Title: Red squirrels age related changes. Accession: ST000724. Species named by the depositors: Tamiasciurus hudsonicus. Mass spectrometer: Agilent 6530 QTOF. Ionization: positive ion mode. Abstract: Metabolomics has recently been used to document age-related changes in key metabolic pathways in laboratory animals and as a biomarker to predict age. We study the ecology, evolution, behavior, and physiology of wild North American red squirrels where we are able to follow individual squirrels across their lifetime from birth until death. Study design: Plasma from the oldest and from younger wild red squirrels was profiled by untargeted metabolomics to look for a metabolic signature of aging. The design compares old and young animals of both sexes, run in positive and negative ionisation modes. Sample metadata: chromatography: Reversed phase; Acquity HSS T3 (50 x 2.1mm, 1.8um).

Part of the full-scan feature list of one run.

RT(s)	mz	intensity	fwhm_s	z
1259	455.314	5.0e3	6	1
1259	330.337	3.0e3	5	-
1260	562.351	5.4e3	5	1
1260	584.332	4.9e3	5	1
1261	278.221	4.2e3	4	-
1261	265.182	3.8e3	6	-
1261	385.238	3.1e3	8	-
1265	365.212	6.4e3	7	-
1265	397.237	7.0e3	9	1
1266	239.165	1.9e4	4	1
1266	378.241	1.8e4	5	1
1266	240.167	3.2e3	5	-
1267	302.305	2.2e4	4	1
1267	359.221	4.4e3	9	1
1268	326.380	4.0e3	6	1
1269	393.262	1.4e4	4	1
1269	326.377	4.8e3	5	1
1271	339.250	1.2e4	4	-
1271	294.211	2.9e3	3	-
1271	319.225	2.2e4	4	1
1271	279.231	1.2e4	4	1
1272	448.343	5.5e3	3	1
1274	333.204	1.4e4	4	1
1274	253.216	7.9e3	6	1
1275	271.227	3.4e3	5	1
1275	167.028	5.2e3	12	-
1275	361.236	3.5e3	11	1
1276	337.235	5.3e3	7	1
1276	365.211	8.9e3	6	1
1277	265.180	4.2e3	6	1
1277	540.366	6.5e3	4	1
1277	562.347	4.2e3	5	1
1278	281.247	1.3e4	4	1
1278	358.278	7.9e3	4	-
1278	299.258	5.3e3	4	-
1278	355.224	3.0e3	4	-
1278	309.206	5.0e3	4	1
1278	269.211	3.5e3	6	-
1280	402.358	3.8e3	4	1
1281	371.327	1.2e4	4	-
1281	393.307	4.6e3	4	1
1281	353.234	3.5e3	3	-
1282	373.351	7.4e3	5	-
1282	413.268	5.2e3	4	1
1282	317.213	4.0e3	5	-
1283	383.224	6.4e3	4	-
1283	385.238	4.7e3	5	1
1285	490.292	1.3e4	4	1
1286	361.236	3.2e3	5	1
1288	255.232	1.4e4	4	1
1288	269.209	1.7e4	4	1
1288	313.235	5.6e3	4	-
1289	450.357	4.7e3	4	1
1289	247.226	3.4e3	4	1
1290	167.023	4.8e3	9	-
1290	315.197	3.8e3	5	1
1290	332.200	3.5e3	3	-
1290	333.206	4.3e3	10	1
1290	140.994	4.1e3	18	-
1291	397.238	7.0e3	4	1
1291	399.252	4.7e3	6	-
1291	421.235	7.9e3	4	1
1292	301.215	1.5e4	4	1
1292	345.209	9.8e3	4	1
1293	277.217	8.8e3	6	1
1293	611.428	5.2e3	2	1
1293	303.233	6.3e3	3	-
1294	357.261	6.9e3	4	-
1294	207.175	3.2e3	4	-
1295	313.237	5.5e3	5	-
1295	463.239	3.7e3	5	1
1295	347.221	3.6e3	6	-
1295	448.341	3.1e3	3	-
1296	631.425	1.8e4	3	1
1296	637.443	1.8e4	3	1
1296	261.221	5.4e3	4	1
1296	927.660	5.3e3	3	1
1296	531.224	4.8e3	6	-
1296	377.191	4.7e3	5	-
1296	503.335	4.7e3	4	1
1296	353.166	4.7e3	4	1
1296	332.147	3.7e3	4	-
1296	557.457	3.3e3	3	1
1296	659.424	3.1e3	4	1
1296	649.401	3.1e3	3	1
1296	653.410	3.1e3	3	1
1296	137.132	3.0e3	4	-
1296	429.265	3.6e3	5	1
1297	401.197	5.4e3	3	-
1297	381.198	3.2e3	5	1
1297	301.213	5.9e3	9	-
1298	518.324	7.9e3	7	-
1298	551.194	5.7e3	3	-
1298	529.211	3.3e3	4	1
1298	471.275	2.1e4	4	1
1298	401.286	8.0e3	4	-
1298	449.292	3.4e3	3	-
1298	368.351	3.0e3	4	-
1299	938.576	3.1e3	3	1
1299	253.632	2.2e4	3	2
1299	163.039	3.1e3	4	-
1300	361.236	1.0e4	4	1
1300	416.316	3.5e3	3	-
1301	542.324	1.5e4	4	1
1301	542.431	3.8e3	5	1
1301	564.307	8.0e3	3	1
1302	445.313	8.9e3	4	1
1302	116.986	5.0e3	47	-
1302	255.231	4.7e3	4	-
1302	295.226	2.3e4	3	-
1302	282.279	4.0e3	3	-
1302	415.284	3.2e3	3	-
1303	277.216	1.1e4	4	-
1303	351.187	6.4e3	2	-
1303	397.237	3.7e3	5	-
1303	337.237	3.6e3	8	-
1303	293.210	8.1e3	5	1
1303	267.216	5.1e3	7	-
1303	313.238	4.8e3	5	-
1303	309.241	4.6e3	4	-
1303	558.474	3.3e3	5	-
1303	286.225	3.1e3	4	-
1304	516.308	1.5e4	4	1
1304	365.215	7.6e3	7	-
1304	266.639	3.7e3	3	-
1305	405.263	1.1e4	4	-
1305	489.339	6.8e3	4	-
1305	452.373	4.1e3	3	-
1305	551.195	8.3e3	3	1
1305	315.195	7.5e3	3	1
1305	529.210	5.5e3	4	1
1306	475.308	3.1e3	9	-
1306	345.236	1.0e4	6	1
1306	305.244	6.8e3	7	1
1306	484.323	6.5e3	3	1
1306	511.327	5.3e3	4	-
1306	487.306	3.8e3	5	1
1307	322.271	9.4e3	3	-
1307	429.298	6.9e3	2	1
1307	282.279	3.8e3	3	-
1307	249.182	3.0e3	8	-
1307	111.117	1.4e4	4	1
1307	287.223	8.1e3	4	1
1307	533.368	5.2e3	3	1
1307	383.206	3.5e3	4	-
1307	293.219	3.2e3	7	-
1308	199.169	2.2e4	3	1
1308	297.243	7.6e3	9	1
1308	320.233	7.0e3	5	-
1308	449.289	1.0e4	3	-
1309	278.640	7.0e3	6	-
1309	807.575	5.6e3	3	1
1309	410.327	5.5e3	4	-
1309	375.287	4.1e3	3	-
1309	339.263	3.6e3	3	1
1309	369.384	1.5e4	5	1
1309	735.517	6.2e3	3	1
1309	577.393	3.8e3	4	-
1309	237.185	3.1e3	4	-
1309	437.323	3.1e3	3	-
1309	438.309	3.1e3	4	-
1310	477.318	1.6e4	5	1
1310	359.196	1.3e4	13	1
1310	455.327	9.7e3	4	1
1310	377.172	3.6e3	5	-
1310	430.388	3.4e3	4	-
1310	685.441	5.7e3	4	1
1310	383.203	3.6e3	8	-
1310	709.441	3.1e3	3	1
1311	339.160	1.1e4	4	1
1311	493.314	1.0e4	4	-
1311	290.640	1.0e4	4	2
1311	365.209	1.0e4	2	1
1311	385.379	5.9e3	4	-
1311	476.283	5.8e3	5	-
1311	402.242	4.9e3	5	-
1311	327.150	4.9e3	3	1
1311	298.134	4.0e3	3	-
1311	296.133	3.8e3	3	-
1311	280.159	1.4e4	4	-
1311	257.227	1.0e4	4	1
1311	459.241	6.7e3	4	-
1311	239.134	6.2e3	3	-
1311	347.222	5.5e3	4	-
1311	512.337	4.7e3	4	-
1311	285.139	3.0e3	5	-
1312	401.381	8.8e3	4	-
1312	385.219	4.3e3	4	-
1312	307.229	4.1e3	4	-
1312	361.236	3.3e3	8	-
1312	500.281	9.0e3	3	-
1312	308.223	3.7e3	4	-
1313	482.326	1.5e4	3	-
1313	504.313	8.1e3	4	-
1313	286.236	4.9e3	4	-
1313	281.247	1.0e4	6	-
1313	537.340	8.9e3	4	1
1313	299.258	5.8e3	4	-
1313	283.230	5.1e3	2	-
1314	426.757	3.6e3	4	-
1314	425.219	7.8e3	3	1
1314	513.301	5.4e3	4	1
1314	275.626	4.8e3	3	-
1314	399.262	3.5e3	3	-
1315	581.367	6.9e3	3	1
1315	574.266	3.9e3	5	1
1315	104.107	3.1e3	4	-
1315	578.278	3.0e3	4	1
1315	309.224	4.7e3	6	-
1316	337.234	7.7e3	9	1
1316	452.281	5.6e3	3	-
1316	295.224	7.3e3	4	1
1316	625.392	4.7e3	4	-
1316	255.231	4.2e3	5	-
1316	473.259	3.4e3	3	-
1316	469.360	3.1e3	6	1
1317	359.191	1.6e4	3	1
1317	267.211	1.4e4	3	1
1317	377.164	7.7e3	4	1
1317	325.214	6.3e3	3	1
1317	373.236	5.8e3	9	1
1317	365.209	5.1e3	4	-
1317	353.266	4.6e3	7	-
1317	605.454	3.9e3	3	1
1317	501.329	3.9e3	4	-
1317	679.424	3.8e3	3	-
1317	437.324	3.6e3	3	-
1317	191.606	3.2e3	3	-
1317	429.269	3.0e3	6	-
1317	141.090	3.0e3	4	-
1317	268.211	3.0e3	5	-
1317	357.154	3.0e3	4	-
1317	331.227	7.9e3	3	1
1317	455.334	5.7e3	2	-
1317	291.222	4.6e3	4	-
1317	328.244	4.0e3	3	-
1318	453.299	2.0e4	4	1
1318	392.312	4.6e3	5	-
1318	349.239	4.1e3	5	-
1318	669.418	3.6e3	4	-
1318	454.381	5.7e3	4	-
1318	361.218	5.7e3	4	-
1318	393.229	4.6e3	3	-
1318	307.243	4.4e3	6	-
1318	443.296	3.2e3	6	-
1319	306.251	1.4e4	6	-
1319	297.241	1.1e4	7	1
1319	279.230	6.7e3	4	-
1319	167.020	4.8e3	29	-
1319	553.354	3.1e3	3	-
1319	505.347	9.7e3	6	1
1319	570.472	3.1e3	3	-
1320	600.279	5.9e3	4	1
1320	487.324	5.0e3	7	-
1320	270.278	4.0e3	3	-
1320	455.321	3.0e3	7	-
1321	539.313	1.3e4	3	2
1321	288.634	1.2e4	4	-
1321	287.633	6.6e3	4	-
1321	289.632	5.9e3	4	-
1321	558.297	4.8e3	4	-
1321	604.292	4.7e3	3	1
1321	802.490	3.8e3	2	1
1321	798.976	3.5e3	2	2
1321	397.309	6.7e3	6	1
1322	371.277	1.1e4	3	1
1322	341.265	1.1e4	4	-
1322	509.337	9.8e3	4	1
1322	551.315	6.3e3	3	2
1322	532.326	3.3e3	4	-
1322	560.300	3.1e3	3	2
1322	505.317	1.7e4	3	1
1322	500.277	9.0e3	3	-
1322	300.634	4.8e3	4	-
1322	104.107	3.6e3	6	-
1323	260.640	1.2e4	4	2
1323	382.273	6.6e3	5	-
1323	303.646	3.6e3	4	2
1323	258.623	3.3e3	3	-
1323	563.313	3.1e3	3	2
1323	590.323	1.8e4	4	1
1323	341.209	1.2e4	4	1
1324	385.292	2.2e4	5	1
1324	503.307	1.7e4	2	-
1324	415.304	1.3e4	3	1
1324	524.280	1.2e4	4	1
1324	270.623	6.6e3	3	-
1324	454.332	5.0e3	3	-
1324	531.348	4.8e3	5	-
1324	476.311	3.1e3	2	-
1324	526.294	1.9e4	3	1
1324	99.969	8.7e3	29	-
1324	548.278	4.3e3	3	-
1324	457.293	3.7e3	4	-
1324	380.336	3.1e3	7	-
1325	145.954	9.7e3	31	-
1325	167.016	4.7e3	5	-
1325	508.347	4.5e3	4	-
1325	184.985	2.1e4	30	-
1325	186.981	8.0e3	31	1
1325	140.994	7.8e3	29	-
1325	126.985	4.2e3	17	-
1325	101.965	3.5e3	17	-
1325	375.254	3.2e3	6	-
1326	337.234	1.3e4	3	1
1326	424.363	8.6e3	5	-
1326	407.334	6.8e3	4	-
1326	507.359	4.3e3	3	-
1326	460.327	4.1e3	3	-
1326	371.264	4.0e3	3	-
1326	375.250	3.9e3	5	-
1326	461.323	3.3e3	6	-
1326	325.234	3.3e3	3	-
1326	239.150	3.0e3	5	-
1326	299.258	1.1e4	3	1
1326	315.233	9.2e3	2	-
1326	387.252	7.4e3	3	-
1326	265.149	6.0e3	3	-
1326	307.232	4.6e3	2	-
1326	439.319	3.7e3	4	-
1326	293.215	3.1e3	2	-
1327	468.390	2.1e4	4	1
1327	451.362	1.0e4	4	1
1327	359.224	7.5e3	3	1
1327	600.283	5.5e3	3	-
1327	324.147	5.4e3	3	-
1327	245.160	4.0e3	4	-
1327	512.416	1.6e4	4	1
1327	495.387	5.6e3	4	-
1327	604.295	5.2e3	4	-
1327	610.311	4.1e3	5	-
1327	605.290	3.0e3	4	1
1328	288.634	2.2e4	4	2
1328	549.299	1.3e4	4	2
1328	801.983	1.1e4	4	2
1328	287.633	1.0e4	5	2
1328	289.632	9.8e3	4	2
1328	558.296	6.4e3	5	2
1328	546.796	4.5e3	4	-
1328	287.133	4.3e3	3	-
1328	623.435	3.0e3	3	-
1328	798.977	2.3e4	3	2
1328	548.301	2.1e4	4	2
1328	807.963	8.0e3	3	2
1328	559.298	6.2e3	4	2
1328	813.983	5.7e3	4	2
1328	547.800	5.1e3	4	-
1328	806.962	4.6e3	3	2
1329	810.977	1.4e4	3	2
1329	560.298	9.9e3	4	2
1329	819.963	5.8e3	4	2
1329	818.961	3.7e3	3	2
1329	590.322	1.7e4	4	1
1329	563.314	8.6e3	3	2
1329	822.976	7.3e3	3	2
1329	561.797	3.4e3	4	2
1330	561.396	2.3e4	5	1
1330	291.647	1.5e4	6	-
1330	444.738	1.0e4	3	2
1330	556.441	5.0e3	5	1
1330	591.395	4.5e3	4	-
1330	300.634	4.0e3	5	-
1330	149.023	2.2e4	3	-
1330	500.277	1.6e4	4	1
1330	231.102	1.4e4	3	1
1330	167.034	1.2e4	3	-
1330	433.115	4.9e3	3	1
1330	456.738	4.0e3	3	-
1330	376.250	3.6e3	5	1
1330	399.356	3.2e3	3	-
1330	530.790	3.1e3	5	-
1331	973.625	1.3e4	3	1
1331	269.248	8.1e3	4	-
1331	786.972	8.0e3	4	2
1331	605.423	8.0e3	5	1
1331	789.976	5.6e3	3	1
1331	144.018	4.9e3	3	-
1331	996.619	3.3e3	4	-
1331	774.978	9.0e3	3	2
1331	309.240	8.0e3	8	1
1331	432.738	7.9e3	3	-
1331	777.977	7.0e3	3	1
1331	536.299	6.9e3	4	2
1331	184.073	4.6e3	4	-
1331	506.295	3.3e3	3	2
1332	765.979	1.1e4	2	2
1332	762.977	1.0e4	2	2
1332	570.350	1.0e4	6	-
1332	534.298	5.0e3	4	-
1332	524.801	4.9e3	3	-
1332	535.302	4.5e3	4	2
1332	649.446	3.4e3	5	-
1332	276.634	8.9e3	4	2
1332	297.148	7.9e3	3	2
1332	240.100	5.7e3	4	-
1332	275.633	5.5e3	4	-
1332	580.294	4.7e3	4	1
1332	277.633	3.2e3	4	-
1332	419.279	3.1e3	5	-
1333	530.320	1.4e4	2	-
